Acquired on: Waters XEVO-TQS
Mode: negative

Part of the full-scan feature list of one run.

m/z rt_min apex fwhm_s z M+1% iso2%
62.219 0.40 5.6e6 219 - - -
173.236 0.40 2.3e6 21 - - -
171.636 0.48 1.0e7 42 - - -
171.700 0.48 8.9e6 40 - - -
158.639 0.48 3.7e6 32 - - -
171.956 0.53 1.2e7 32 - - -
171.828 0.53 1.0e7 32 - - -
172.148 0.53 9.8e6 24 - - -
172.084 0.53 8.6e6 37 - - -
171.764 0.53 8.4e6 45 - - -
172.020 0.53 8.3e6 45 - - -
171.508 0.53 8.0e6 34 - - -
171.572 0.53 7.8e6 21 - - -
172.212 0.53 6.5e6 34 - - -
171.444 0.53 5.8e6 16 - - -
172.276 0.53 5.3e6 42 - - -
171.380 0.53 3.3e6 40 - - -
117.217 0.53 2.1e6 34 - - -
135.975 0.53 1.9e6 97 - - -
150.573 0.57 2.1e7 11 - - -
180.151 0.57 1.4e7 11 - - -
180.023 0.57 1.4e7 11 - - -
180.343 0.57 1.2e7 11 - - -
179.959 0.57 1.1e7 18 - - -
180.279 0.57 9.6e6 24 - - -
171.892 0.57 9.4e6 40 - - -
255.950 0.57 9.4e6 18 - - -
478.403 0.57 9.3e6 11 - - -
478.211 0.57 7.1e6 16 - - -
256.270 0.57 7.0e6 18 - - -
150.445 0.57 6.9e6 13 - - -
255.694 0.57 6.2e6 16 - - -
478.531 0.57 6.1e6 13 - - -
478.019 0.57 5.4e6 63 - - -
151.981 0.57 4.3e6 21 - - -
180.407 0.57 4.0e6 21 - - -
152.109 0.57 4.0e6 34 - - -
478.723 0.57 3.2e6 45 - - -
158.703 0.57 3.2e6 58 - - -
256.590 0.57 3.0e6 24 - - -
268.882 0.57 2.7e6 40 - - -
172.404 0.57 2.7e6 53 - - -
266.961 0.57 2.7e6 29 - - -
172.532 0.57 2.7e6 37 - - -
151.789 0.57 2.6e6 29 - - -
479.171 0.57 2.3e6 34 - - -
265.233 0.57 1.9e6 16 - - -
156.911 0.57 1.8e6 53 - - -
255.758 0.62 5.3e6 21 - - -
158.768 0.62 4.8e6 32 - - -
264.721 0.62 4.0e6 8 - - -
117.025 0.62 3.9e6 32 - - -
158.896 0.62 3.6e6 32 - - -
324.961 0.62 3.3e6 24 - - -
159.152 0.62 3.0e6 21 - - -
159.088 0.62 3.0e6 40 - - -
158.511 0.62 3.0e6 32 - - -
134.631 0.62 2.9e6 21 - - -
159.024 0.62 2.7e6 40 - - -
264.849 0.62 2.6e6 42 - - -
117.281 0.62 2.6e6 32 - - -
116.448 0.62 2.3e6 16 - - -
116.512 0.62 2.2e6 34 - - -
240.970 0.62 1.9e6 29 - - -
166.002 0.66 1.3e8 8 - - -
165.618 0.66 1.3e8 8 - - -
165.682 0.66 1.3e8 8 - - -
165.746 0.66 1.3e8 11 - - -
165.810 0.66 1.3e8 11 - - -
165.874 0.66 1.3e8 8 - - -
165.938 0.66 1.3e8 11 - - -
166.258 0.66 1.3e8 8 - - -
166.066 0.66 1.3e8 8 - - -
166.130 0.66 1.3e8 8 - - -
165.490 0.66 1.3e8 8 - - -
165.426 0.66 8.5e7 11 - - -
283.094 0.66 6.7e7 11 - - -
283.158 0.66 6.4e7 11 - - -
282.966 0.66 6.3e7 11 - - -
282.838 0.66 5.8e7 11 - - -
283.030 0.66 5.8e7 11 - - -
283.222 0.66 5.7e7 11 - - -
283.286 0.66 5.5e7 11 - - -
282.902 0.66 5.4e7 11 - - -
282.774 0.66 5.1e7 11 - - -
283.350 0.66 4.9e7 11 - - -
283.414 0.66 4.7e7 11 - - -
282.710 0.66 3.9e7 11 - - -
283.478 0.66 3.9e7 11 - - -
283.542 0.66 3.8e7 11 - - -
282.646 0.66 2.5e7 11 - - -
283.606 0.66 2.1e7 11 - - -
280.917 0.66 2.1e7 11 - - -
281.173 0.66 1.5e7 18 - - -
281.237 0.66 1.5e7 11 - - -
283.926 0.66 1.4e7 11 - - -
284.054 0.66 1.3e7 13 - - -
284.246 0.66 1.2e7 11 - - -
283.670 0.66 1.2e7 11 - - -
284.374 0.66 1.2e7 11 - - -
284.438 0.66 1.1e7 11 - - -
284.118 0.66 1.1e7 13 - - -
283.734 0.66 1.0e7 11 - - -
283.862 0.66 9.7e6 16 - - -
284.310 0.66 9.5e6 13 - - -
283.990 0.66 9.0e6 11 - - -
283.798 0.66 8.8e6 11 - - -
284.182 0.66 8.8e6 11 - - -
282.582 0.66 8.5e6 13 - - -
284.502 0.66 6.8e6 11 - - -
168.883 0.66 5.4e6 26 - - -
135.015 0.66 4.6e6 16 - - -
134.567 0.66 3.4e6 26 - - -
311.133 0.66 3.0e6 11 - - -
135.079 0.66 3.0e6 42 - - -
134.951 0.66 3.0e6 37 - - -
256.526 0.66 2.9e6 16 - - -
168.627 0.66 2.5e6 74 - - -
134.823 0.66 2.5e6 37 - - -
311.326 0.66 2.5e6 18 - - -
169.843 0.66 2.0e6 21 - - -
267.025 0.66 2.0e6 55 - - -
255.118 0.70 4.0e7 18 - - -
254.926 0.70 3.9e7 16 - - -
255.182 0.70 3.8e7 18 - - -
255.054 0.70 3.7e7 18 - - -
254.990 0.70 3.6e7 18 - - -
255.246 0.70 3.6e7 18 - - -
255.310 0.70 3.5e7 18 - - -
254.862 0.70 3.3e7 18 - - -
254.798 0.70 3.1e7 16 - - -
255.374 0.70 3.0e7 18 - - -
255.438 0.70 2.6e7 18 - - -
254.734 0.70 2.5e7 18 - - -
255.502 0.70 2.3e7 18 - - -
279.253 0.70 2.2e7 8 - - -
254.670 0.70 2.1e7 18 - - -
255.566 0.70 1.6e7 18 - - -
254.606 0.70 1.1e7 16 - - -
255.630 0.70 9.5e6 16 - - -
256.142 0.70 8.3e6 16 - - -
255.886 0.70 7.8e6 21 - - -
256.206 0.70 7.5e6 18 - - -
256.014 0.70 7.0e6 18 - - -
256.398 0.70 6.5e6 11 - - -
256.462 0.70 5.9e6 16 - - -
256.334 0.70 5.5e6 18 - - -
255.822 0.70 5.1e6 18 - - -
254.542 0.70 4.4e6 18 - - -
227.078 0.70 3.4e6 32 - - -
116.640 0.70 2.8e6 74 - - -
264.913 0.70 2.1e6 58 - - -
257.039 0.70 1.8e6 24 - - -
159.216 0.75 2.3e6 29 - - -
135.143 0.75 2.0e6 24 - - -
157.167 0.75 1.8e6 63 - - -
267.154 0.75 1.7e6 26 - - -
158.575 0.79 3.5e6 42 - - -
216.450 0.79 2.8e6 24 - - -
114.592 0.79 2.0e6 116 - - -
134.759 0.79 1.8e6 21 - - -
158.960 0.84 3.4e6 37 - - -
158.447 0.84 3.3e6 42 - - -
172.468 0.84 1.8e6 16 - - -
498.439 0.88 2.1e6 153 - - -
125.924 0.88 1.9e6 29 - - -
146.475 0.88 1.7e6 21 - - -
141.417 0.92 2.8e6 32 - - -
172.340 0.97 3.7e6 13 - - -
62.347 0.97 2.7e6 45 - - -
232.967 0.97 2.3e6 53 - - -
269.074 0.97 2.0e6 50 - - -
268.754 1.01 1.8e6 18 - - -
92.631 1.01 1.7e6 32 - - -
498.503 1.05 3.2e6 32 - - -
170.676 1.05 2.0e6 74 - - -
478.851 1.05 1.9e6 26 - - -
325.217 1.05 1.7e6 24 - - -
62.155 1.10 7.7e6 174 - - -
146.859 1.10 4.9e6 24 - - -
146.795 1.10 2.5e6 61 - - -
61.835 1.14 6.7e6 116 - - -
89.302 1.14 2.4e6 16 - - -
151.725 1.14 2.4e6 18 - - -
499.207 1.14 2.0e6 37 - - -
61.899 1.19 7.6e6 142 - - -
62.027 1.19 7.4e6 198 - - -
478.787 1.19 3.2e6 34 - - -
498.247 1.19 3.0e6 18 - - -
93.272 1.19 2.7e6 16 - - -
147.244 1.19 2.5e6 26 - - -
147.179 1.19 2.5e6 37 - - -
168.691 1.19 2.4e6 50 - - -
479.171 1.19 2.3e6 21 - - -
135.911 1.19 2.0e6 76 - - -
266.705 1.19 1.8e6 32 - - -
136.232 1.23 2.0e6 47 - - -
241.098 1.23 1.9e6 66 - - -
170.548 1.27 2.1e6 16 - - -
264.977 1.27 1.8e6 103 - - -
479.363 1.32 2.4e6 45 - - -
121.058 1.36 2.5e6 26 - - -
451.646 1.36 1.8e6 40 - - -
479.299 1.36 1.8e6 24 - - -
479.619 1.41 2.0e6 26 - - -
172.468 1.41 1.9e6 16 - - -
451.710 1.41 1.9e6 29 - - -
171.124 1.41 1.9e6 18 - - -
173.236 1.41 1.8e6 45 - - -
498.311 1.41 1.8e6 55 - - -
267.089 1.45 2.0e6 82 - - -
89.110 1.49 2.1e6 32 - - -
265.169 1.49 2.0e6 68 - - -
88.982 1.54 1.9e6 74 - - -
173.172 1.54 1.8e6 61 - - -
136.168 1.54 1.7e6 74 - - -
451.198 1.58 4.1e6 26 - - -
283.926 1.58 1.8e6 24 - - -
89.174 1.58 1.8e6 129 - - -
136.680 1.58 1.8e6 50 - - -
156.975 1.58 1.7e6 124 - - -
165.938 1.58 1.7e6 53 - - -
88.918 1.67 2.5e6 32 - - -
135.719 1.71 2.4e6 29 - - -
61.771 1.76 6.7e6 303 - - -
169.203 1.76 2.1e6 16 - - -
61.707 1.85 7.2e6 184 - - -
241.034 1.85 2.2e6 16 - - -
170.804 1.85 2.1e6 42 - - -
479.299 1.85 1.8e6 13 - - -
115.104 1.89 2.7e6 42 - - -
268.882 1.89 2.2e6 18 - - -
479.427 1.93 2.6e6 29 - - -
123.619 1.93 2.5e6 13 - - -
172.532 1.93 1.8e6 29 - - -
146.795 1.98 4.6e6 18 - - -
478.531 1.98 3.9e6 16 - - -
147.051 1.98 3.4e6 24 - - -
146.731 1.98 2.3e6 34 - - -
292.889 1.98 2.1e6 18 - - -
267.218 1.98 1.8e6 37 - - -
88.918 2.02 2.6e6 100 - - -
157.103 2.02 2.6e6 24 - - -
266.897 2.02 2.3e6 50 - - -
88.662 2.02 2.0e6 108 - - -
170.996 2.02 1.8e6 84 - - -
164.465 2.02 1.8e6 47 - - -
118.881 2.06 2.2e6 66 - - -
59.402 2.06 2.0e6 16 - - -
136.040 2.06 1.7e6 42 - - -
283.606 2.11 6.0e6 11 - - -
136.744 2.11 2.0e6 24 - - -
157.167 2.11 2.0e6 50 - - -
281.237 2.11 1.8e6 18 - - -
269.074 2.11 1.8e6 55 - - -
256.462 2.11 1.7e6 37 - - -
168.499 2.15 1.8e6 32 - - -
146.667 2.20 4.0e6 16 - - -
478.979 2.20 2.6e6 63 - - -
232.903 2.20 2.2e6 50 - - -
240.970 2.20 2.0e6 55 - - -
498.311 2.20 1.9e6 32 - - -
283.926 2.20 1.7e6 40 - - -
180.471 2.20 1.7e6 24 - - -
232.775 2.24 2.4e6 53 - - -
165.362 2.24 2.1e6 24 - - -
269.138 2.24 2.0e6 16 - - -
451.646 2.24 1.9e6 24 - - -
255.758 2.24 1.7e6 84 - - -
233.031 2.24 1.7e6 47 - - -
233.160 2.24 1.7e6 29 - - -
284.374 2.28 2.4e6 74 - - -
267.154 2.28 2.2e6 34 - - -
499.079 2.33 2.4e6 16 - - -
478.851 2.33 2.1e6 47 - - -
241.034 2.42 1.8e6 29 - - -
265.233 2.42 1.7e6 32 - - -
137.000 2.46 2.6e6 24 - - -
479.043 2.46 2.6e6 21 - - -
266.577 2.46 1.9e6 47 - - -
171.060 2.50 2.2e6 79 - - -
156.847 2.50 2.2e6 26 - - -
124.067 2.50 2.1e6 26 - - -
232.711 2.50 2.1e6 16 - - -
265.105 2.50 1.8e6 92 - - -
125.924 2.50 1.7e6 53 - - -
217.411 2.50 1.7e6 50 - - -
168.563 2.55 1.8e6 45 - - -
93.272 2.55 1.7e6 95 - - -
178.422 2.59 2.7e6 21 - - -
479.171 2.59 2.1e6 47 - - -
121.250 2.64 2.2e6 13 - - -
147.244 2.68 3.5e6 18 - - -
61.579 2.77 4.9e6 74 - - -
115.168 2.77 2.8e6 18 - - -
146.859 2.81 4.2e6 24 - - -
118.625 2.81 1.8e6 29 - - -
124.003 2.81 1.8e6 53 - - -
232.967 2.81 1.7e6 95 - - -
123.683 2.86 2.3e6 26 - - -
173.172 2.86 2.1e6 40 - - -
151.789 2.86 1.8e6 50 - - -
147.051 2.90 4.4e6 13 - - -
146.987 2.90 3.5e6 95 - - -
498.567 2.90 2.2e6 50 - - -
61.963 2.94 7.8e6 200 - - -
61.515 2.94 2.6e6 103 - - -
283.926 2.94 1.9e6 32 - - -
118.753 2.99 1.8e6 37 - - -
498.823 2.99 1.7e6 69 - - -
232.839 3.03 1.9e6 103 - - -
498.247 3.07 2.4e6 18 - - -
255.950 3.07 2.0e6 74 - - -
119.009 3.07 1.9e6 95 - - -
118.945 3.12 1.9e6 34 - - -
93.080 3.16 1.9e6 40 - - -
186.873 3.16 1.8e6 16 - - -
89.110 3.21 2.1e6 84 - - -
266.705 3.21 2.0e6 34 - - -
479.299 3.21 1.8e6 45 - - -
266.961 3.25 1.7e6 55 - - -
88.982 3.29 2.2e6 26 - - -
233.160 3.29 1.9e6 37 - - -
93.016 3.29 1.9e6 97 - - -
498.887 3.29 1.7e6 13 - - -
89.238 3.34 2.0e6 111 - - -
152.109 3.34 1.8e6 69 - - -
115.104 3.38 3.0e6 21 - - -
140.457 3.38 1.9e6 58 - - -
256.206 3.38 1.8e6 84 - - -
150.445 3.38 1.7e6 16 - - -
62.283 3.43 4.7e6 213 - - -
141.353 3.47 3.4e6 32 - - -
137.192 3.47 1.9e6 34 - - -
158.960 3.51 1.8e6 16 - - -
116.833 3.51 1.7e6 55 - - -
264.593 3.51 1.7e6 21 - - -
268.946 3.56 2.5e6 29 - - -
89.302 3.60 2.6e6 24 - - -
136.808 3.60 2.2e6 24 - - -
137.256 3.69 1.9e6 82 - - -
341.029 3.69 1.8e6 53 - - -
170.996 3.69 1.7e6 55 - - -
114.976 3.73 3.8e6 21 - - -
88.662 3.73 2.0e6 16 - - -
168.947 3.73 1.9e6 69 - - -
114.592 3.78 2.7e6 16 - - -
136.936 3.78 2.5e6 66 - - -
173.108 3.82 2.5e6 18 - - -
256.270 3.82 2.0e6 24 - - -
186.937 3.82 1.9e6 32 - - -
146.539 3.82 1.9e6 76 - - -
146.731 3.91 3.4e6 37 - - -
146.923 3.91 3.2e6 24 - - -
147.179 3.91 2.9e6 45 - - -
151.853 3.91 2.0e6 50 - - -
125.796 3.91 1.8e6 84 - - -
120.738 3.95 3.0e6 21 - - -
255.822 3.95 2.1e6 21 - - -
267.025 3.95 2.1e6 26 - - -
498.375 4.00 2.2e6 40 - - -
450.814 4.00 1.9e6 58 - - -
165.298 4.04 4.4e6 21 - - -
121.122 4.04 3.0e6 32 - - -
118.817 4.04 2.4e6 26 - - -
232.775 4.04 2.3e6 18 - - -
265.105 4.04 2.2e6 40 - - -
255.950 4.04 1.7e6 21 - - -
147.244 4.08 2.6e6 26 - - -
268.818 4.08 1.9e6 26 - - -
269.074 4.08 1.7e6 26 - - -
120.930 4.13 2.7e6 45 - - -
171.636 4.13 2.3e6 18 - - -
62.347 4.13 2.2e6 24 - - -
128.229 4.17 2.1e6 13 - - -
178.422 4.17 1.9e6 18 - - -
240.970 4.17 1.8e6 29 - - -
164.722 4.22 7.3e6 29 - - -
165.106 4.22 6.5e6 61 - - -
164.978 4.22 5.7e6 63 - - -
165.042 4.22 5.6e6 61 - - -
165.938 4.22 2.0e6 26 - - -
165.170 4.26 5.6e6 45 - - -
449.597 4.26 2.1e6 34 - - -
88.726 4.26 1.9e6 74 - - -
62.091 4.30 6.7e6 97 - - -
478.211 4.30 3.2e6 11 - - -
164.529 4.30 3.0e6 21 - - -
478.659 4.30 2.0e6 63 - - -
117.153 4.30 1.9e6 45 - - -
187.001 4.30 1.7e6 37 - - -
240.906 4.30 1.7e6 26 - - -
164.914 4.35 6.2e6 45 - - -
200.829 4.35 2.9e6 18 - - -
451.326 4.35 1.8e6 69 - - -
120.674 4.44 2.7e6 26 - - -
173.300 4.48 2.1e6 21 - - -
136.104 4.48 1.8e6 82 - - -
95.256 4.52 2.8e6 11 - - -
255.950 4.52 2.3e6 13 - - -
